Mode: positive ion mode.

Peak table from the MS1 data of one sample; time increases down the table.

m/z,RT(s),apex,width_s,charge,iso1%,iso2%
813.742,217,3.9e3,2,-,-,-
217.104,217,6.3e3,3,-,-,-
295.048,217,5.6e3,3,-,-,-
402.161,217,4.6e3,2,-,-,-
149.058,217,1.9e4,2,1,11,-
199.129,217,7.3e3,2,-,-,-
380.176,217,4.2e3,2,-,-,-
104.008,217,4.2e3,85,-,-,-
861.428,218,1.6e4,2,3,145,-
656.065,218,1.0e4,3,-,-,-
525.051,218,7.1e3,3,-,-,-
525.254,218,6.7e3,2,-,-,-
655.812,218,6.2e3,3,2,129,-
525.460,218,3.6e3,2,-,-,-
656.309,218,7.0e3,2,-,-,-
312.150,218,5.6e3,2,-,-,-
524.851,218,4.5e3,3,-,-,-
336.141,218,4.4e3,2,-,-,-
736.400,218,1.2e4,3,-,-,-
736.148,218,7.2e3,2,2,132,-
234.206,219,5.0e3,2,-,-,-
255.945,220,1.6e4,28,-,-,-
126.991,220,6.0e3,34,-,-,-
176.553,220,4.4e3,64,-,-,-
764.407,220,5.1e3,3,-,-,-
799.102,220,4.6e3,2,3,77,-
82.014,221,8.0e3,274,-,-,-
743.729,221,7.9e3,3,2,45,-
917.089,221,5.0e3,2,-,-,-
257.975,221,4.9e3,6,-,-,-
889.079,221,3.7e3,2,-,-,-
764.251,221,3.7e3,3,3,115,-
916.890,221,3.5e3,2,-,-,-
737.739,221,1.9e4,2,-,-,-
885.078,221,1.9e4,2,-,-,-
737.064,221,1.2e4,3,1,49,-
885.284,221,1.1e4,2,-,-,-
884.279,221,9.9e3,3,-,-,-
743.563,221,6.8e3,2,3,119,-
892.468,221,5.8e3,2,-,-,-
